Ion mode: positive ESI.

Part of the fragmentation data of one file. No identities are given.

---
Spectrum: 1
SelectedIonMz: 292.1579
peaks:
  288.2047: 11
  262.1298: 11
  254.0453: 64
  235.1188: 17
  226.1563: 6
  187.1090: 9
  163.0615: 26
  156.0777: 50
  155.0822: 5
  152.0579: 53
  148.0613: 15
  147.0775: 18
  145.0511: 8
  143.0826: 22
  134.0972: 100
  133.0683: 7
  130.0506: 9
  120.0694: 4
  118.0870: 84
  110.0718: 75
  104.1077: 7
  97.0295: 9
  85.0291: 25
  82.0639: 13
  74.0608: 11
  69.0702: 4

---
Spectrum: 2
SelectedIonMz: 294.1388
peaks:
  268.1061: 12
  254.0453: 6
  166.0575: 5
  156.0777: 4
  152.0579: 5
  136.0628: 72
  134.0972: 9
  128.1080: 18
  124.0149: 5
  123.0121: 89
  118.0870: 7
  110.0718: 7
  103.1318: 4
  102.1284: 81
  100.0764: 87
  98.0972: 13
  88.0764: 77
  86.0972: 8
  86.0609: 10
  84.0815: 29
  84.0450: 5
  72.0813: 15
  70.0656: 100
  59.0499: 77
  56.0502: 15

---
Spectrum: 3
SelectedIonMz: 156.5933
peaks:
  84.9603: 100
  84.0815: 27
  70.0658: 7
  68.9828: 17
  66.0199: 6

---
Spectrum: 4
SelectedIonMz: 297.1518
peaks:
  268.1061: 12
  254.0453: 6
  166.0575: 5
  156.0777: 4
  152.0579: 5
  136.0628: 72
  134.0972: 9
  128.1080: 18
  118.0870: 7
  110.0718: 7
  103.1318: 4
  102.1284: 81
  98.0972: 13
  86.0972: 8
  86.0609: 10
  84.0815: 29
  84.0450: 5
  72.0813: 15
  70.0656: 100
  56.0502: 10

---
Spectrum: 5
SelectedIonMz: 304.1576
peaks:
  232.0629: 53
  211.0836: 7
  210.0807: 100

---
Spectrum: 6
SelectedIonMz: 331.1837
peaks:
  211.0836: 7
  210.0807: 100

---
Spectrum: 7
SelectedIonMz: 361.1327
peaks:
  233.0656: 7
  232.0629: 100
  136.0628: 5
  123.0121: 6
  102.1284: 6
  100.0764: 6
  88.0764: 6
  70.0656: 7
  59.0499: 6

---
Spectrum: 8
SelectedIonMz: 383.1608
peaks:
  268.1061: 12
  254.0453: 6
  156.0777: 4
  152.0579: 5
  136.0628: 72
  134.0972: 9
  128.1080: 18
  124.0149: 5
  110.0718: 7
  103.1318: 4
  102.1284: 81
  98.0972: 13
  86.0972: 8
  86.0609: 10
  84.0815: 29
  72.0813: 15
  70.0656: 100
  56.0502: 10

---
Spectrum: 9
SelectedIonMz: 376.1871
peaks:
  232.0629: 53
  211.0836: 7
  210.0807: 100

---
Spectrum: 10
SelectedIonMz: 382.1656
peaks:
  268.1061: 15
  254.0453: 7
  156.0777: 5
  152.0579: 6
  136.0628: 88
  134.0972: 11
  129.1036: 11
  118.0870: 9
  110.0718: 8
  103.1318: 6
  102.1284: 100
  86.0972: 9
  84.0815: 36
  84.0450: 7
  72.0813: 19

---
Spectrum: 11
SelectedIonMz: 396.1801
peaks:
  268.1061: 12
  254.0453: 6
  156.0777: 4
  152.0579: 5
  136.0628: 72
  134.0972: 9
  128.1080: 18
  110.0718: 7
  103.1318: 4
  102.1284: 81
  86.0972: 8
  86.0609: 10
  84.0815: 29
  84.0450: 5
  72.0813: 15
  70.0656: 100
  56.0502: 10

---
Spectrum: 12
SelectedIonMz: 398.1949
peaks:
  268.1061: 12
  254.0453: 6
  156.0777: 4
  152.0579: 5
  136.0628: 72
  134.0972: 9
  128.1080: 18
  118.0870: 7
  110.0718: 7
  103.1318: 4
  102.1284: 81
  86.0972: 8
  86.0609: 10
  84.0815: 29
  84.0450: 5
  72.0813: 15
  70.0656: 100
  56.0502: 10
